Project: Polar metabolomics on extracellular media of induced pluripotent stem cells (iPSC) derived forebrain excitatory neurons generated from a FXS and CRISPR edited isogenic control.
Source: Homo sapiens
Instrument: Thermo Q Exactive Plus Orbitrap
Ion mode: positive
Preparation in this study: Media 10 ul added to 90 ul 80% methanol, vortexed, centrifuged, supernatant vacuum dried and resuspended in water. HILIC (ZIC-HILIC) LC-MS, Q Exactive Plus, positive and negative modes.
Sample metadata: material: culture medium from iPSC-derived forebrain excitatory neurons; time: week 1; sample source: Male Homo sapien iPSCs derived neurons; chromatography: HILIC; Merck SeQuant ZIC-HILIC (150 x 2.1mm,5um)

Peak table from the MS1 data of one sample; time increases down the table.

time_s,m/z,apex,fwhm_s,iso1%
515,110.060,2.6e5,22,-
515,214.082,1.6e5,17,-
515,96.064,7.8e4,65,-
515,127.039,7.8e4,13,-
515,145.050,5.9e4,14,-
515,166.046,4.9e4,13,-
515,382.082,4.5e4,10,-
515,126.103,4.4e4,22,-
515,157.028,4.2e4,7,-
515,101.060,3.6e4,9,-
515,164.128,3.3e4,7,-
516,128.954,1.5e5,17,-
516,103.087,1.1e5,16,-
516,211.108,1.1e5,29,-
516,152.082,7.9e4,179,-
516,170.092,6.0e4,42,-
516,234.054,3.7e4,19,-
516,192.077,3.7e4,12,-
517,118.082,1.2e5,55,-
517,164.029,7.1e4,13,-
517,267.097,5.0e4,7,-
517,188.129,3.9e4,9,-
519,118.083,8.4e4,12,-
519,120.045,5.4e4,9,-
519,158.986,5.4e4,13,-
519,163.133,5.4e4,16,-
519,131.082,4.4e4,9,-
519,206.067,3.7e4,20,-
520,99.056,1.9e5,179,-
520,89.080,1.7e5,378,-
520,126.066,1.6e5,101,-
520,162.102,9.2e4,35,-
520,168.113,6.8e4,35,-
520,183.113,6.1e4,45,-
520,123.092,5.7e4,45,-
520,198.124,3.5e4,13,-
520,150.091,3.4e4,12,-
520,105.111,3.2e4,14,-
522,347.156,1.4e5,13,-
522,127.050,1.0e5,117,-
522,169.097,6.1e4,95,-
522,209.128,6.0e4,17,-
522,124.076,4.8e4,14,-
522,201.160,4.7e4,16,-
522,179.093,4.4e4,25,-
522,197.092,4.1e4,16,-
523,136.087,1.5e5,114,-
523,180.032,9.4e4,12,-
523,206.025,8.3e4,17,-
523,87.045,8.2e4,19,-
523,156.089,7.6e4,29,-
523,184.060,5.9e4,17,-
523,137.071,4.7e4,99,-
523,154.051,4.6e4,12,-
523,168.102,3.8e4,9,-
525,156.085,2.1e5,45,-
525,138.066,1.4e5,117,-
525,182.085,1.3e5,10,-
525,156.014,6.9e4,17,-
525,263.146,5.8e4,67,-
525,118.092,5.1e4,41,-
525,254.175,3.4e4,9,-
526,118.061,2.7e5,6,-
526,194.033,8.6e4,14,-
526,139.988,6.6e4,33,-
526,411.128,6.6e4,19,-
526,195.088,6.5e4,38,-
526,447.160,6.4e4,14,-
526,178.098,5.4e4,36,-
526,267.012,5.3e4,13,-
526,173.092,3.4e4,17,-
528,367.164,3.6e5,20,-
528,277.038,2.1e5,17,-
528,361.101,1.7e5,16,-
528,115.088,1.6e5,23,-
528,339.021,1.6e5,22,-
528,198.088,1.5e5,25,-
528,260.055,1.2e5,14,-
528,170.081,1.1e5,36,-
528,212.103,1.0e5,10,-
528,232.040,1.0e5,29,-
528,516.072,9.4e4,14,-
528,461.139,9.3e4,19,-
528,338.104,9.0e4,12,-
528,214.067,8.8e4,14,-
528,319.034,8.5e4,13,-
528,128.082,7.6e4,65,-
528,203.114,5.1e4,9,-
528,404.062,5.1e4,16,-
528,288.994,4.6e4,13,-
528,214.012,4.1e4,13,-
528,180.138,4.0e4,33,-
529,233.062,2.9e5,13,-
529,271.021,2.6e5,19,-
529,317.039,2.4e5,16,-
529,111.069,2.4e5,20,-
529,82.053,1.8e5,59,-
529,249.039,1.6e5,14,-
529,382.068,1.4e5,16,-
529,222.112,1.0e5,25,-
529,398.045,9.8e4,14,-
529,203.051,9.0e4,16,-
529,139.050,8.7e4,81,-
529,169.046,6.6e4,29,-
529,287.028,5.8e4,19,-
529,199.986,5.6e4,55,-
529,94.049,5.3e4,28,-
529,288.192,5.0e4,65,-
529,503.076,4.5e4,13,-
529,305.070,4.4e4,26,-
529,327.065,4.4e4,20,-
529,236.081,4.3e4,12,-
529,140.986,4.0e4,25,-
529,178.063,3.9e4,19,-
531,156.070,4.8e5,56,-
531,153.077,4.3e5,14,-
531,156.071,3.4e5,25,-
531,255.044,2.3e5,19,-
531,135.067,1.6e5,14,-
531,76.040,1.5e5,17,-
531,148.060,1.1e5,14,-
531,230.045,1.0e5,10,-
531,244.078,7.5e4,17,-
531,110.057,7.3e4,14,-
531,219.029,6.5e4,14,-
531,525.070,5.4e4,10,-
531,184.027,5.3e4,12,-
531,600.283,5.1e4,45,-
531,602.131,3.3e4,23,-
532,156.082,4.0e5,59,-
532,290.066,1.6e5,16,-
532,156.097,1.5e5,10,-
532,251.054,1.2e5,25,-
532,88.058,1.1e5,12,-
532,155.082,8.4e4,142,-
532,156.055,8.0e4,20,-
532,341.016,6.9e4,14,-
532,368.168,5.6e4,19,-
532,121.084,5.5e4,48,-
532,110.083,5.4e4,17,-
532,267.050,5.2e4,12,-
532,106.069,4.9e4,10,-
532,180.157,4.0e4,22,-
532,170.117,4.0e4,29,-
532,111.078,3.6e4,9,-
532,155.045,3.5e4,12,-
532,122.060,3.3e4,12,-
533,110.076,1.3e5,26,-
533,358.113,1.2e5,13,-
533,180.062,8.7e4,17,-
533,265.154,6.2e4,14,-
533,423.183,5.2e4,10,-
533,190.071,4.5e4,35,-
533,360.086,4.1e4,12,-
533,254.020,4.1e4,35,-
535,180.077,7.0e4,29,-
535,656.252,6.3e4,19,-
535,156.015,5.4e4,22,-
535,196.039,5.2e4,25,-
535,185.023,4.9e4,15,-
535,236.164,3.9e4,29,-
535,103.055,3.6e4,19,-
536,120.081,3.6e5,89,-
536,179.154,2.5e5,58,-
536,600.135,6.5e4,33,-
536,170.129,4.8e4,70,-
536,283.089,4.3e4,19,-
536,175.098,3.4e4,22,-
536,209.038,3.4e4,10,-
536,203.154,3.3e4,9,-
536,154.053,3.3e4,12,-
536,175.090,2.9e4,12,-
538,159.076,1.2e5,15,-
538,176.103,1.1e5,10,-
538,266.087,7.2e4,10,-
538,259.190,5.7e4,55,-
538,168.012,5.2e4,12,-
538,134.081,3.9e4,36,-
538,240.108,3.4e4,15,-
538,185.092,3.4e4,15,-
539,205.971,6.0e4,16,-
539,183.989,4.8e4,15,-
541,206.055,9.2e4,17,-
541,156.058,8.2e4,26,-
541,108.056,6.1e4,76,-
541,225.016,5.7e4,30,-
541,164.082,4.7e4,36,-
541,118.075,3.8e4,31,-
541,232.118,3.0e4,13,-
541,147.055,3.0e4,15,-
542,189.994,6.4e4,10,-
542,138.058,6.4e4,13,-
542,182.022,5.0e4,13,-
542,154.061,3.3e4,10,-
544,203.223,1.6e5,101,-
544,148.133,1.0e5,20,-
544,218.039,5.2e4,25,-
544,140.021,3.6e4,42,-
544,104.037,2.7e4,33,-
545,70.066,3.1e5,67,-
545,251.989,8.4e4,28,-
545,179.093,4.2e4,35,-
546,128.107,4.4e4,70,-
546,89.060,3.7e4,19,-
546,152.107,3.2e4,16,-
546,227.102,2.7e4,16,-
546,186.196,2.1e4,9,-
548,162.929,5.6e4,20,-
548,137.107,3.4e4,15,-
548,168.113,3.3e4,23,-
548,149.060,3.0e4,54,-
548,121.065,2.8e4,15,-
548,212.033,2.6e4,13,-
548,199.176,2.5e4,13,-
549,209.128,3.2e4,16,-
549,83.062,2.6e4,15,-
551,144.927,6.6e4,29,-
551,112.051,5.4e4,102,-
551,149.082,4.7e4,78,-
551,188.129,3.8e4,25,-
551,143.049,3.4e4,23,-
551,207.018,2.9e4,15,-
552,104.071,5.0e5,17,-
552,278.087,3.0e5,13,-
552,260.076,9.0e4,10,-
552,120.972,5.7e4,25,-
552,320.034,4.2e4,16,-
552,101.060,3.6e4,28,-
552,174.112,2.5e4,9,-
554,318.079,1.1e5,13,-
554,340.061,8.2e4,12,-
554,276.119,8.2e4,10,-
554,219.073,4.9e4,25,-
554,197.129,3.9e4,16,-
554,151.035,3.2e4,19,-
554,168.066,2.8e4,13,-
554,148.080,2.3e4,16,-
555,128.954,4.0e5,26,-
555,83.086,3.7e4,36,-
555,194.137,3.3e4,20,-
555,103.055,2.8e4,9,-
555,238.180,2.8e4,13,-
557,298.052,1.4e5,16,-
557,186.944,7.8e4,22,-
557,96.958,5.6e4,28,-
557,197.008,5.1e4,31,-
557,195.974,4.5e4,25,-
557,353.207,4.1e4,35,-
557,115.050,3.8e4,39,-
557,238.143,2.5e4,12,-
558,192.032,3.9e5,20,-
558,202.922,7.3e4,23,-
560,146.027,2.2e5,22,-
560,137.984,8.4e4,28,-
560,122.006,7.9e4,28,-
560,235.996,6.2e4,16,-
560,136.950,5.8e4,23,-
560,155.982,3.8e4,28,-
560,300.645,3.6e4,9,-
560,289.976,3.5e4,17,-
560,100.022,3.1e4,10,-
560,168.102,2.7e4,6,-
560,86.098,2.5e4,10,-
561,118.092,4.4e4,42,-
561,126.103,4.3e4,41,-
561,143.154,3.4e4,20,-
561,118.099,3.3e4,12,-
561,171.959,3.0e4,20,-
562,235.050,4.2e4,20,-
562,160.097,3.7e4,58,-
562,105.111,3.4e4,20,-
564,123.055,4.2e5,148,-
564,254.175,4.4e4,33,-
564,166.134,3.8e4,23,-
564,150.027,3.3e4,48,-
564,95.086,2.9e4,36,-
564,226.122,2.7e4,7,-
564,194.129,2.4e4,7,-
565,394.145,3.5e5,13,16
565,416.127,7.8e4,13,-
565,212.106,4.1e4,9,-
565,106.053,4.0e4,16,-
565,170.117,3.9e4,16,-
565,135.092,3.8e4,42,-
565,146.060,3.5e4,31,-
565,279.101,3.3e4,38,-
565,178.098,2.8e4,10,-
565,101.116,2.8e4,31,-
567,366.109,4.8e4,20,-
567,261.088,4.5e4,36,-
567,157.028,4.3e4,45,-
567,438.109,3.2e4,6,-
567,345.090,3.1e4,9,-
567,167.013,3.1e4,22,-
567,205.086,3.0e4,15,-
568,284.995,6.8e4,15,-
568,185.128,3.6e4,19,-
568,206.067,3.1e4,16,-
570,324.112,5.4e4,15,-
570,75.094,3.5e4,9,-
571,263.013,1.8e5,15,-
571,271.027,4.7e4,10,-
571,140.002,4.6e4,32,-
571,234.054,4.1e4,19,-
571,457.043,3.0e4,7,-
573,104.071,5.2e5,9,-
573,249.045,2.1e5,15,-
573,187.108,4.5e4,30,-
573,171.138,3.5e4,51,-
573,388.028,3.4e4,15,-
573,312.026,3.0e4,12,-
573,208.170,3.0e4,9,-
574,323.108,3.4e5,17,-
574,156.097,5.5e4,16,-
574,212.084,5.0e4,19,-
576,198.025,1.1e5,33,-
576,118.082,9.6e4,73,-
576,240.017,8.3e4,33,-
576,110.068,7.3e4,36,-
576,427.192,5.0e4,7,-
576,183.078,4.2e4,12,-
576,109.102,3.8e4,51,-
576,865.091,3.6e4,23,-
577,74.061,3.6e5,86,-
577,291.155,3.2e5,14,17
577,331.147,2.1e5,13,-
577,111.069,1.2e5,15,-
577,649.069,1.2e5,28,-
577,171.088,9.4e4,35,-
577,269.211,4.6e4,90,-
577,413.059,4.5e4,22,-
577,138.055,4.2e4,78,-
577,456.042,4.0e4,25,-
577,258.046,3.8e4,30,-
577,106.053,3.6e4,13,-
577,134.081,3.1e4,10,-
578,434.046,8.9e4,23,-
578,428.021,7.5e4,29,-
578,273.144,6.0e4,12,-
578,155.045,5.2e4,41,-
578,627.086,4.5e4,19,-
578,217.019,4.4e4,29,-
578,261.121,4.4e4,23,-
578,113.035,4.3e4,16,-
578,118.123,4.2e4,20,-
578,217.154,4.2e4,12,-
578,162.103,4.1e4,25,-
578,881.068,3.3e4,7,-
578,101.060,3.2e4,12,-
578,183.113,2.9e4,22,-
578,146.118,2.8e4,10,-
580,427.039,4.7e5,23,-
580,411.062,3.3e5,23,-
580,168.077,1.1e5,25,-
580,214.002,7.5e4,30,-
580,195.113,5.2e4,39,-
580,280.040,4.5e4,29,-
580,859.076,4.2e4,13,-
580,179.030,4.1e4,13,-
580,137.107,3.4e4,29,-
580,154.061,3.3e4,16,-
580,133.097,3.3e4,14,-
580,232.118,2.7e4,16,-
581,156.071,2.0e5,15,-
581,110.076,6.3e4,26,-
581,142.026,5.3e4,17,-
581,156.087,5.2e4,19,-
581,140.986,3.5e4,46,-
581,103.055,3.2e4,9,-
581,151.035,3.1e4,12,-
581,190.071,2.5e4,7,-
583,111.069,1.3e5,16,-
583,97.040,1.1e5,158,-
583,274.023,8.1e4,32,-
583,217.032,7.2e4,14,-
583,450.101,6.3e4,33,-
583,232.997,4.7e4,30,-
583,650.070,4.5e4,25,-
583,150.091,3.9e4,81,-
583,272.185,3.9e4,58,-
583,158.077,3.4e4,25,-
584,433.044,2.9e5,26,-
584,449.021,2.4e5,26,-
584,156.070,2.3e5,19,-
584,332.109,1.7e5,14,20
584,295.150,9.6e4,17,-
584,165.051,6.5e4,36,-
584,234.087,3.8e4,17,-
584,466.994,3.8e4,23,-
584,406.039,3.5e4,12,-
584,107.049,3.2e4,12,-
586,174.076,1.2e5,20,-
586,412.064,9.5e4,20,-
586,665.046,9.4e4,26,-
586,122.060,7.9e4,38,-
586,428.043,6.9e4,22,-
586,112.040,5.1e4,28,-
586,100.051,4.4e4,42,-
586,435.041,4.1e4,22,-
586,105.074,4.1e4,36,-
